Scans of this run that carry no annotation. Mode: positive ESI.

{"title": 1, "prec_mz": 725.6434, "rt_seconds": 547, "peak_mz": [59.063, 59.072, 370.354, 531.274, 542.502, 666.504, 725.649], "relInt": [60, 27, 29, 91, 12, 49, 100]}

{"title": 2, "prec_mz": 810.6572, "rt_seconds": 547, "peak_mz": [184.074, 465.392, 489.391, 491.414, 511.372, 515.404, 537.448, 571.474, 573.488, 593.501, 599.504, 793.626, 793.675, 810.652], "relInt": [35, 17, 4, 3, 2, 3, 3, 3, 4, 3, 6, 5, 4, 100]}

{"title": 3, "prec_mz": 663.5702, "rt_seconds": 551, "peak_mz": [159.116, 327.087, 369.351, 383.133, 383.327, 439.185, 439.213, 495.263, 495.287, 551.309, 551.332, 551.360, 607.394, 663.575], "relInt": [4, 3, 32, 6, 18, 10, 10, 92, 14, 7, 73, 11, 100, 62]}

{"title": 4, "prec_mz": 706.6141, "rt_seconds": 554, "peak_mz": [135.115, 147.119, 161.130, 165.161, 261.256, 287.269, 303.231, 367.336, 369.352, 369.378, 385.346, 629.535, 671.569, 706.609], "relInt": [2, 3, 4, 4, 2, 4, 9, 15, 100, 5, 4, 18, 32, 67]}

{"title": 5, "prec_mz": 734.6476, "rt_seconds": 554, "peak_mz": [184.074, 303.229, 343.221, 367.349, 369.352, 461.359, 461.386, 465.367, 549.493, 551.500, 551.526, 699.628, 711.562, 734.640], "relInt": [17, 5, 5, 5, 25, 10, 6, 6, 12, 10, 6, 22, 22, 100]}

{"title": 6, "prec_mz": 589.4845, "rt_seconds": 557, "peak_mz": [201.043, 253.218, 395.076, 589.481], "relInt": [31, 4, 33, 100]}

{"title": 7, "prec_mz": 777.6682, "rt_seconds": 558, "peak_mz": [59.065, 229.123, 232.225, 237.262, 461.390, 491.421, 571.457, 687.569, 717.474, 759.526, 759.628], "relInt": [30, 10, 14, 14, 15, 15, 16, 6, 18, 19, 100]}

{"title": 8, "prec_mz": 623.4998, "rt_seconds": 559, "peak_mz": [119.087, 159.119, 185.134, 195.037, 209.078, 267.217, 339.292, 367.334, 371.056, 545.279, 623.501], "relInt": [2, 1, 1, 1, 2, 8, 3, 3, 3, 2, 100]}

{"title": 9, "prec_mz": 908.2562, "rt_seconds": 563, "peak_mz": [281.053, 343.019, 355.069, 356.063, 429.091, 430.085, 543.449, 589.476, 591.501, 601.512, 601.534, 615.500, 891.721, 908.264], "relInt": [3, 8, 4, 5, 3, 6, 3, 35, 6, 19, 11, 14, 11, 100]}

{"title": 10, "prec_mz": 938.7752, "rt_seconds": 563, "peak_mz": [309.220, 577.518, 591.494, 593.453, 593.513, 619.463, 621.484, 647.505, 903.736, 903.775, 919.727, 921.701, 921.761, 938.780], "relInt": [8, 41, 6, 10, 5, 12, 8, 13, 36, 6, 6, 6, 6, 100]}

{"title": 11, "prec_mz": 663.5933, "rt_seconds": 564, "peak_mz": [135.118, 147.118, 161.133, 175.150, 203.182, 273.258, 277.217, 287.272, 295.228, 369.351, 439.203, 495.267, 551.333, 607.385], "relInt": [3, 3, 4, 2, 2, 3, 17, 3, 31, 100, 2, 7, 5, 9]}

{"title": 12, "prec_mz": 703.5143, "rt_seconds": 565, "peak_mz": [113.021, 184.072, 263.241, 265.255, 273.262, 349.279, 387.258, 421.265, 509.305, 685.498, 703.518], "relInt": [1, 22, 5, 13, 7, 8, 6, 20, 24, 6, 100]}

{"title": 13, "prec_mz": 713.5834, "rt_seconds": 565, "peak_mz": [155.146, 184.179, 345.244, 397.390, 439.382, 440.380, 466.959, 467.408, 468.410, 495.436, 496.446, 523.471, 524.472, 713.586], "relInt": [2, 2, 8, 2, 11, 17, 2, 24, 36, 17, 41, 9, 17, 100]}

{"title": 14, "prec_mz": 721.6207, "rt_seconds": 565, "peak_mz": [59.064, 59.087, 451.218, 580.536, 719.312, 719.344, 721.624], "relInt": [11, 1, 1, 1, 1, 1, 100]}

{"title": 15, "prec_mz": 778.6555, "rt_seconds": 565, "peak_mz": [221.048, 461.299, 473.324, 480.418, 491.342, 701.557, 713.579, 725.621, 731.580, 743.623, 760.649, 761.619, 761.642, 778.662], "relInt": [21, 7, 27, 4, 8, 5, 5, 14, 4, 100, 9, 7, 5, 82]}

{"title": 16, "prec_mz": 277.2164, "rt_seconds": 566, "peak_mz": [57.073, 79.059, 93.074, 98.978, 133.996, 157.051, 158.010, 195.036, 217.019, 217.050, 235.091, 235.113, 259.203, 277.216], "relInt": [2, 2, 10, 12, 9, 10, 7, 15, 67, 12, 16, 12, 13, 100]}

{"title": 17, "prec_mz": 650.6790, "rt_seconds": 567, "peak_mz": [268.301, 282.316, 282.339, 286.300, 296.333, 300.324, 314.339, 354.380, 368.387, 382.409, 632.665, 650.679], "relInt": [4, 14, 1, 1, 4, 3, 1, 2, 3, 2, 34, 100]}

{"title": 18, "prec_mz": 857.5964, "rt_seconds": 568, "peak_mz": [116.967, 184.076, 195.037, 217.024, 663.536, 762.509, 774.563, 792.549, 797.443, 797.474, 822.623, 843.639, 843.680, 857.587], "relInt": [7, 5, 100, 5, 8, 9, 6, 20, 25, 4, 18, 37, 4, 64]}

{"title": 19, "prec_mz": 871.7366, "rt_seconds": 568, "peak_mz": [195.035, 259.203, 277.217, 560.483, 575.496, 577.519, 587.466, 589.480, 613.549, 615.493, 616.486, 813.609, 869.653, 871.732], "relInt": [2, 1, 7, 1, 2, 12, 1, 17, 1, 27, 1, 1, 4, 100]}

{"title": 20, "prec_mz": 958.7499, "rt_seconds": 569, "peak_mz": [339.292, 599.484, 605.538, 613.479, 623.509, 645.488, 647.505, 649.514, 659.463, 671.500, 871.653, 941.695, 941.747, 958.746], "relInt": [1, 2, 2, 8, 3, 1, 24, 30, 4, 2, 3, 4, 2, 100]}

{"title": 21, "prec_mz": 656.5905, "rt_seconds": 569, "peak_mz": [159.127, 161.128, 203.180, 205.196, 243.207, 257.230, 281.017, 309.046, 369.350, 549.283, 591.368, 621.421, 639.600, 656.597], "relInt": [4, 5, 8, 6, 8, 5, 6, 20, 100, 20, 25, 13, 5, 27]}

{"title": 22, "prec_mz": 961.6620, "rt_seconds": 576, "peak_mz": [431.314, 441.371, 625.518, 626.518, 647.499, 648.502, 649.517, 649.538, 650.524, 917.714, 944.743, 944.805, 945.673, 945.703], "relInt": [36, 27, 33, 43, 27, 41, 52, 18, 100, 35, 70, 19, 24, 23]}

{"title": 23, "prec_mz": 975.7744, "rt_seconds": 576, "peak_mz": [59.066, 781.579, 781.636, 817.573, 832.644, 875.652, 890.665, 958.703, 958.754, 972.685, 975.771], "relInt": [2, 4, 3, 1, 1, 3, 1, 9, 2, 3, 100]}

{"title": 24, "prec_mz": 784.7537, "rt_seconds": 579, "peak_mz": [184.074, 185.078, 262.259, 264.269, 502.498, 520.510, 528.522, 784.750], "relInt": [60, 3, 5, 18, 21, 4, 3, 100]}

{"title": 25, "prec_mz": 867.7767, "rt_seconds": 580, "peak_mz": [546.459, 547.469, 548.474, 569.454, 570.458, 571.469, 572.471, 573.486, 574.489, 594.460, 596.471, 600.503, 622.485, 850.697], "relInt": [24, 46, 77, 21, 40, 25, 51, 32, 66, 22, 37, 25, 19, 100]}

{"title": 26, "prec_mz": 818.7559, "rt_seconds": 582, "peak_mz": [518.427, 519.433, 520.442, 521.451, 522.457, 523.459, 545.450, 546.457, 547.463, 572.475, 573.477, 600.506, 601.508, 801.685], "relInt": [38, 60, 45, 88, 100, 91, 35, 30, 38, 30, 40, 36, 73, 90]}

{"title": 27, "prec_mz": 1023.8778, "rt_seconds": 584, "peak_mz": [184.074, 195.038, 597.486, 694.493, 695.485, 741.622, 767.645, 1020.476, 1023.879], "relInt": [15, 2, 1, 1, 2, 2, 2, 1, 100]}

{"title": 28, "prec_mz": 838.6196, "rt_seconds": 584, "peak_mz": [184.070, 521.263, 578.526, 579.534, 598.485, 761.501, 773.540, 779.636, 791.547, 803.602, 820.563, 820.670, 835.949, 838.628], "relInt": [3, 3, 4, 6, 6, 30, 21, 5, 18, 3, 3, 3, 3, 100]}

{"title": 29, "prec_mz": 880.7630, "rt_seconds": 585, "peak_mz": [337.274, 547.467, 581.450, 583.469, 585.487, 587.500, 595.467, 597.487, 599.504, 609.488, 625.506, 635.502, 845.703, 863.708], "relInt": [9, 12, 6, 54, 81, 27, 34, 47, 88, 8, 7, 8, 10, 100]}

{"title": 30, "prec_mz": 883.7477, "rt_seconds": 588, "peak_mz": [59.065, 550.492, 589.501, 595.469, 597.478, 599.501, 619.463, 627.521, 645.477, 798.667, 866.704, 873.686, 880.939, 883.743], "relInt": [4, 1, 1, 2, 2, 1, 1, 1, 2, 2, 2, 28, 1, 100]}

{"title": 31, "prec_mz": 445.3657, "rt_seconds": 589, "peak_mz": [139.077, 163.146, 207.141, 235.165, 307.297, 307.319, 319.227, 341.018, 399.373, 417.367, 427.364, 428.365, 429.091, 445.363], "relInt": [18, 6, 6, 10, 8, 6, 6, 17, 12, 8, 6, 7, 12, 100]}

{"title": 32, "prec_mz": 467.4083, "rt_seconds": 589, "peak_mz": [57.074, 467.405], "relInt": [4, 100]}

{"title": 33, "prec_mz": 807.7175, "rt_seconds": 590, "peak_mz": [184.073, 493.424, 495.440, 519.436, 521.440, 521.456, 547.466, 549.490, 551.494, 552.495, 575.504, 577.501, 603.538, 807.723], "relInt": [69, 75, 56, 36, 14, 34, 87, 38, 15, 12, 67, 13, 30, 100]}

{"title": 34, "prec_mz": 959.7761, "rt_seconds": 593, "peak_mz": [59.064, 195.036, 575.365, 595.465, 873.704, 874.688, 899.700, 899.752, 901.711, 959.775], "relInt": [6, 1, 1, 1, 1, 14, 8, 1, 5, 100]}

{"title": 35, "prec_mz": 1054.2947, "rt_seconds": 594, "peak_mz": [221.086, 281.049, 339.289, 341.023, 355.068, 429.088, 503.105, 623.512, 647.504, 649.522, 860.032, 968.765, 1037.248, 1054.294], "relInt": [4, 7, 4, 4, 15, 9, 7, 17, 7, 17, 5, 7, 4, 100]}

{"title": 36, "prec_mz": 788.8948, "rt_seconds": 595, "peak_mz": [184.075, 185.078, 753.674, 786.372, 788.890], "relInt": [9, 1, 1, 1, 100]}

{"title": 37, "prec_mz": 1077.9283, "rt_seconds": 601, "peak_mz": [184.073, 339.287, 573.480, 575.498, 599.499, 601.515, 621.485, 623.497, 625.514, 647.496, 649.512, 795.670, 920.738, 1077.924], "relInt": [16, 2, 2, 3, 7, 11, 3, 5, 4, 1, 1, 3, 1, 100]}

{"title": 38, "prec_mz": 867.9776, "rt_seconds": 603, "peak_mz": [523.446, 541.460, 551.491, 573.493, 575.505, 577.516, 578.533, 579.529, 580.531, 586.576, 597.487, 673.963, 835.712, 853.729], "relInt": [9, 11, 15, 12, 16, 16, 38, 42, 43, 8, 35, 11, 10, 100]}

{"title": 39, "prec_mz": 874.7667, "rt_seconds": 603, "peak_mz": [574.489, 575.498, 576.502, 577.508, 578.511, 579.516, 599.489, 600.498, 601.502, 602.507, 603.519, 839.732, 857.733, 874.764], "relInt": [4, 10, 12, 16, 9, 6, 6, 9, 12, 2, 3, 2, 20, 100]}

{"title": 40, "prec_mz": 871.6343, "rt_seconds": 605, "peak_mz": [549.487, 550.489, 571.470, 572.474, 573.487, 574.489, 575.501, 576.505, 577.518, 578.520, 597.486, 598.489, 600.503, 854.729], "relInt": [24, 40, 21, 31, 35, 58, 62, 100, 30, 48, 49, 96, 24, 90]}

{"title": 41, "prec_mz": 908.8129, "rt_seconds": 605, "peak_mz": [561.484, 563.501, 575.502, 587.500, 589.517, 609.485, 611.502, 621.485, 623.501, 635.502, 649.516, 890.831, 891.741, 901.722], "relInt": [18, 31, 100, 52, 73, 21, 50, 14, 25, 43, 11, 12, 79, 32]}

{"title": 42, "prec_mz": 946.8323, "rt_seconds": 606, "peak_mz": [265.253, 293.227, 311.237, 337.274, 339.289, 599.503, 601.518, 625.518, 647.503, 649.518, 911.744, 929.756, 943.776], "relInt": [2, 4, 7, 4, 4, 10, 100, 6, 34, 31, 3, 25, 4]}

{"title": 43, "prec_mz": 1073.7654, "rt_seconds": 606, "peak_mz": [116.969, 195.036, 339.286, 623.490, 625.510, 649.498, 649.516, 651.510, 671.506, 697.509, 946.777, 953.751, 1073.762], "relInt": [8, 100, 3, 3, 17, 3, 15, 7, 4, 2, 6, 5, 58]}

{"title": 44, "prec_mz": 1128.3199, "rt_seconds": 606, "peak_mz": [221.085, 266.999, 281.050, 295.126, 341.015, 355.070, 415.033, 429.087, 503.101, 577.123, 1111.316, 1128.311], "relInt": [2, 1, 5, 1, 1, 11, 1, 13, 1, 3, 2, 100]}

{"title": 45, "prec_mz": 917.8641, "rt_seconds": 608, "peak_mz": [574.490, 575.501, 601.516, 602.519, 603.534, 604.535, 618.519, 851.712, 899.752, 899.848, 899.882, 900.767, 913.750, 917.855], "relInt": [6, 7, 29, 51, 43, 100, 10, 14, 9, 8, 8, 15, 6, 67]}

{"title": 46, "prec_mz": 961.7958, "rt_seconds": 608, "peak_mz": [637.505, 651.545, 664.539, 674.494, 876.714, 901.684, 901.713, 901.767, 903.718, 903.774, 926.794, 943.865, 944.786, 961.801], "relInt": [5, 6, 3, 5, 11, 4, 10, 4, 4, 3, 3, 8, 12, 100]}

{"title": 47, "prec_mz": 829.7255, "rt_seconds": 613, "peak_mz": [184.075, 185.073, 243.210, 261.222, 313.275, 317.248, 499.446, 545.499, 549.491, 551.498, 573.485, 591.487, 811.709, 829.723], "relInt": [4, 2, 2, 6, 5, 3, 2, 2, 2, 17, 30, 2, 12, 100]}

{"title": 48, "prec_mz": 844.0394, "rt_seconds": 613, "peak_mz": [184.071, 561.505, 563.481, 563.514, 573.484, 587.536, 601.507, 825.739, 840.684], "relInt": [39, 39, 44, 29, 20, 30, 30, 100, 47]}

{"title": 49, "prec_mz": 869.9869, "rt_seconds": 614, "peak_mz": [262.257, 264.266, 265.274, 525.471, 543.476, 573.484, 577.515, 581.541, 582.537, 588.603, 589.621, 599.503, 837.711, 855.741], "relInt": [14, 44, 40, 19, 32, 24, 27, 100, 60, 21, 18, 70, 25, 76]}

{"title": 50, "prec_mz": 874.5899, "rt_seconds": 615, "peak_mz": [573.485, 574.491, 575.497, 576.505, 577.510, 578.522, 579.524, 599.503, 600.504, 601.510, 602.525, 603.527, 856.742, 857.750], "relInt": [19, 53, 77, 96, 96, 59, 44, 32, 100, 89, 17, 13, 20, 58]}

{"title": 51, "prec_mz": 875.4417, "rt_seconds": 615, "peak_mz": [573.486, 574.491, 575.496, 576.506, 577.511, 578.520, 579.524, 599.504, 600.506, 601.510, 602.518, 603.532, 857.751, 858.751], "relInt": [11, 36, 66, 76, 100, 56, 50, 19, 74, 98, 24, 14, 65, 14]}

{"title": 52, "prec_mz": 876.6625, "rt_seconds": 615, "peak_mz": [574.489, 575.494, 576.500, 577.508, 578.516, 579.523, 580.523, 581.531, 600.503, 601.507, 602.510, 603.518, 604.528, 859.759], "relInt": [21, 28, 74, 80, 100, 94, 52, 28, 18, 68, 77, 57, 16, 59]}

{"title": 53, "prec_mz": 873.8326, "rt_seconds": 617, "peak_mz": [550.488, 551.503, 552.504, 573.485, 574.489, 575.502, 576.505, 577.517, 578.520, 599.501, 600.504, 602.520, 838.734, 856.743], "relInt": [10, 11, 21, 31, 60, 29, 53, 53, 100, 43, 95, 18, 10, 49]}

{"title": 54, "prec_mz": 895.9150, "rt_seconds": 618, "peak_mz": [262.253, 263.252, 313.274, 577.519, 578.521, 579.508, 579.543, 580.531, 595.445, 611.494, 614.615, 877.760, 878.776, 892.742], "relInt": [25, 14, 14, 18, 22, 17, 17, 22, 14, 16, 12, 17, 17, 100]}

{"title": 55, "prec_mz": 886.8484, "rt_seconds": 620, "peak_mz": [263.237, 339.289, 563.502, 575.502, 587.503, 589.517, 591.533, 599.502, 601.518, 603.533, 613.518, 851.747, 868.848, 869.757], "relInt": [4, 4, 4, 4, 65, 100, 22, 57, 45, 21, 7, 6, 4, 37]}

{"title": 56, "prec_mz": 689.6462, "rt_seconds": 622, "peak_mz": [147.117, 161.133, 243.211, 369.350, 370.355, 672.579], "relInt": [3, 4, 3, 76, 100, 2]}

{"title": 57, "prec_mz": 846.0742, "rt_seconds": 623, "peak_mz": [193.014, 236.236, 265.268, 265.276, 266.271, 588.596, 588.626, 589.584, 785.676], "relInt": [14, 11, 31, 6, 11, 25, 25, 100, 10]}

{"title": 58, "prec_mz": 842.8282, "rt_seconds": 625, "peak_mz": [236.240, 250.251, 264.269, 264.293, 364.352, 392.386, 538.491, 580.533, 586.591, 588.601, 614.615, 839.753, 842.831], "relInt": [9, 2, 11, 3, 2, 2, 2, 2, 21, 1, 1, 1, 100]}

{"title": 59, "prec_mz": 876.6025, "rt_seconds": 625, "peak_mz": [263.237, 265.253, 575.502, 576.506, 577.513, 578.521, 579.525, 601.518, 602.522, 603.526, 604.536, 605.540, 858.761, 859.761], "relInt": [4, 4, 44, 96, 100, 87, 57, 42, 100, 74, 9, 6, 9, 17]}

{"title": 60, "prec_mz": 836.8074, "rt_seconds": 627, "peak_mz": [535.469, 537.487, 549.486, 551.502, 563.502, 565.516, 577.517, 591.532, 819.743], "relInt": [2, 95, 12, 15, 100, 5, 76, 11, 2]}

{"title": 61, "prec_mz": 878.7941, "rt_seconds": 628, "peak_mz": [184.073, 576.501, 577.507, 578.513, 579.522, 579.549, 580.524, 581.533, 602.520, 603.521, 604.527, 605.534, 861.763, 878.793], "relInt": [2, 5, 10, 12, 9, 2, 10, 8, 3, 9, 11, 10, 3, 100]}

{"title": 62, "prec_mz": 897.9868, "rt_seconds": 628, "peak_mz": [264.266, 265.272, 266.273, 575.501, 577.504, 599.492, 600.513, 613.595, 614.623, 615.620, 616.629, 617.634, 880.748, 895.002], "relInt": [66, 83, 41, 39, 32, 60, 73, 39, 39, 79, 100, 99, 95, 33]}

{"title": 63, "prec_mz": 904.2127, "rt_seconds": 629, "peak_mz": [578.517, 579.524, 580.523, 600.508, 601.511, 602.519, 603.523, 604.529, 605.540, 606.545, 629.542, 630.541, 868.766, 886.783], "relInt": [8, 11, 8, 12, 26, 59, 88, 100, 61, 53, 14, 12, 7, 41]}

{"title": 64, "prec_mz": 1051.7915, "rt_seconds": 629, "peak_mz": [116.968, 195.035, 893.765, 905.749, 906.762, 1000.793, 1048.346, 1051.787], "relInt": [10, 100, 11, 6, 15, 6, 6, 72]}

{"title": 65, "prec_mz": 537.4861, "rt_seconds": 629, "peak_mz": [99.132, 119.087, 137.140, 282.048, 537.481], "relInt": [2, 2, 2, 25, 100]}

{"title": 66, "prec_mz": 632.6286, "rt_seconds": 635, "peak_mz": [135.116, 149.139, 161.129, 187.147, 215.176, 252.268, 252.282, 264.270, 282.280, 282.297, 602.642, 614.609, 614.635, 632.628], "relInt": [2, 2, 1, 1, 1, 3, 4, 37, 3, 2, 4, 7, 2, 100]}

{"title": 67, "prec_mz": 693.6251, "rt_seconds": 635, "peak_mz": [149.140, 161.132, 216.183, 243.207, 244.216, 259.240, 288.276, 369.350, 370.354, 371.332, 371.357, 372.360, 676.603, 693.627], "relInt": [4, 3, 3, 6, 4, 3, 4, 28, 94, 3, 100, 49, 19, 37]}

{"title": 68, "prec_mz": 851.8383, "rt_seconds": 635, "peak_mz": [550.489, 551.502, 552.505, 577.517, 578.521, 606.550], "relInt": [3, 33, 60, 50, 100, 2]}

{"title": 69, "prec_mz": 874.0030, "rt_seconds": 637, "peak_mz": [264.268, 265.272, 573.478, 574.489, 576.499, 576.629, 577.515, 578.526, 599.502, 600.501, 600.520, 603.531, 617.636, 856.746], "relInt": [41, 27, 27, 54, 100, 34, 65, 34, 74, 56, 27, 75, 35, 58]}

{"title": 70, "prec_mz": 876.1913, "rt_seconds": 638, "peak_mz": [239.241, 265.254, 575.504, 576.500, 577.518, 578.523, 579.534, 601.519, 601.623, 602.520, 603.533, 604.532, 605.548, 859.768], "relInt": [2, 2, 15, 7, 100, 9, 11, 4, 3, 6, 83, 2, 4, 9]}

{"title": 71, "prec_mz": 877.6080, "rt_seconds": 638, "peak_mz": [265.253, 575.502, 576.505, 577.518, 578.522, 579.532, 580.535, 603.533, 604.538, 860.772], "relInt": [2, 5, 7, 67, 100, 5, 6, 40, 69, 6]}

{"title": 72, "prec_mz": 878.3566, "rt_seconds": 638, "peak_mz": [575.500, 576.506, 577.518, 578.521, 579.528, 580.534, 603.532, 604.536, 605.542, 860.781], "relInt": [5, 7, 58, 100, 7, 7, 33, 70, 4, 4]}

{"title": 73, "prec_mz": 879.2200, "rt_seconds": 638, "peak_mz": [265.253, 575.498, 576.505, 577.516, 578.521, 579.525, 580.538, 581.539, 603.532, 604.537, 605.540, 861.780, 876.012], "relInt": [2, 2, 6, 36, 93, 100, 7, 8, 15, 58, 68, 5, 2]}

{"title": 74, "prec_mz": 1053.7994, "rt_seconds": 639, "peak_mz": [114.953, 116.967, 168.985, 195.036, 986.790, 1053.802], "relInt": [2, 7, 3, 93, 7, 100]}

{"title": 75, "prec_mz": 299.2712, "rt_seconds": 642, "peak_mz": [93.073, 93.086, 121.103, 130.937, 147.119, 163.145, 173.135, 187.001, 187.023, 217.017, 238.995, 239.014, 243.066, 299.273], "relInt": [18, 8, 9, 46, 12, 5, 5, 16, 8, 23, 18, 9, 6, 100]}

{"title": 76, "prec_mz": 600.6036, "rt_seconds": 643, "peak_mz": [250.253, 252.268, 600.610], "relInt": [32, 19, 100]}

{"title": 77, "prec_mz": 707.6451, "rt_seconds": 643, "peak_mz": [59.063, 321.193, 707.647], "relInt": [100, 15, 97]}

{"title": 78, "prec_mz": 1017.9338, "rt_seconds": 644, "peak_mz": [243.211, 369.351, 591.531, 603.531, 613.510, 625.517, 647.572, 649.593, 729.651, 737.698, 895.766, 959.804, 999.780, 1017.930], "relInt": [1, 32, 1, 2, 4, 2, 1, 1, 1, 2, 46, 1, 2, 100]}

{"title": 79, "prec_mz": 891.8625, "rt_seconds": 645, "peak_mz": [577.516, 578.520, 589.520, 590.521, 591.533, 592.537, 593.547, 594.552, 603.533, 604.536, 606.553, 617.548, 618.552, 874.793], "relInt": [16, 27, 6, 12, 52, 100, 5, 10, 26, 51, 7, 15, 31, 4]}

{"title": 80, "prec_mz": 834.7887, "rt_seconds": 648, "peak_mz": [57.080, 184.071, 265.256, 535.509, 537.523, 561.522, 563.536, 575.495, 575.521, 577.516, 589.561, 775.556, 817.749, 834.799], "relInt": [4, 84, 6, 49, 49, 100, 21, 21, 9, 51, 3, 38, 37, 32]}

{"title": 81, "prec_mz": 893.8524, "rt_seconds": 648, "peak_mz": [265.253, 551.505, 577.516, 578.524, 579.532, 593.548, 594.548, 603.536, 605.547, 609.540, 611.558, 620.567, 828.659, 858.716], "relInt": [6, 7, 84, 5, 83, 6, 8, 5, 100, 7, 12, 6, 4, 6]}

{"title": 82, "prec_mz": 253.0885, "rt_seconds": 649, "peak_mz": [59.064, 88.939, 114.953, 116.969, 134.979, 152.991, 195.037, 253.087], "relInt": [43, 4, 3, 81, 6, 3, 100, 6]}

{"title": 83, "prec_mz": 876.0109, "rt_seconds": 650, "peak_mz": [575.499, 576.504, 577.515, 578.519, 579.529, 590.568, 601.517, 602.522, 604.531, 604.567, 799.649, 857.708, 858.766, 858.799], "relInt": [38, 100, 41, 73, 13, 4, 36, 86, 10, 3, 5, 13, 17, 5]}

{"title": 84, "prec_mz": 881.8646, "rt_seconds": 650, "peak_mz": [551.502, 552.505, 577.514, 578.522, 579.523, 580.532, 581.537, 582.542, 605.549, 606.552, 607.558, 608.562], "relInt": [25, 37, 6, 23, 62, 68, 46, 32, 6, 22, 72, 100]}

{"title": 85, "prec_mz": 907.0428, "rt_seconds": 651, "peak_mz": [577.517, 578.519, 579.522, 603.532, 604.536, 605.541, 606.551, 607.556, 608.567, 609.569, 632.566, 633.577, 889.809, 903.959], "relInt": [42, 7, 6, 17, 56, 77, 80, 100, 5, 5, 7, 38, 8, 5]}

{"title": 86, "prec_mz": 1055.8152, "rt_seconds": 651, "peak_mz": [195.037, 575.502, 601.517, 603.532, 605.547, 629.549, 631.565, 633.579, 657.571, 657.599, 909.762, 930.840, 995.660, 1055.825], "relInt": [12, 12, 16, 76, 19, 28, 98, 35, 11, 4, 5, 5, 5, 100]}

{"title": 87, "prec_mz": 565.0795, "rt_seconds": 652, "peak_mz": [116.969, 195.037, 268.952, 310.996, 329.008, 370.965, 371.053], "relInt": [3, 24, 3, 7, 16, 3, 100]}

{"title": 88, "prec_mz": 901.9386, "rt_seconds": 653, "peak_mz": [253.251, 327.289, 577.697, 579.530, 580.330, 580.551, 580.768, 580.909, 580.934, 581.302, 601.516, 602.520, 603.534, 604.535], "relInt": [13, 4, 7, 100, 5, 23, 8, 5, 6, 5, 13, 30, 7, 13]}

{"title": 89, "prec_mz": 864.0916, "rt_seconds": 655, "peak_mz": [563.539, 564.540, 577.517, 578.518, 589.552, 590.555, 603.535, 604.535, 605.529, 846.796], "relInt": [51, 100, 12, 23, 41, 97, 3, 7, 2, 24]}

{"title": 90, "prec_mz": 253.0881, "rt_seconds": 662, "peak_mz": [59.065, 88.939, 114.953, 116.969, 134.979, 152.990, 195.036, 253.089], "relInt": [42, 3, 3, 82, 7, 3, 100, 9]}

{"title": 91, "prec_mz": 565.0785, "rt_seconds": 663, "peak_mz": [116.968, 195.036, 268.950, 310.996, 329.007, 353.042, 371.054, 565.082], "relInt": [3, 29, 4, 5, 17, 3, 100, 9]}

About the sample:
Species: Homo sapiens
Study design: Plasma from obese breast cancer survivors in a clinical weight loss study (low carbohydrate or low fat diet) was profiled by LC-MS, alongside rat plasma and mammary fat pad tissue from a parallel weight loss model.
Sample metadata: material: plasma; method: QTOF positive mode
Dataset: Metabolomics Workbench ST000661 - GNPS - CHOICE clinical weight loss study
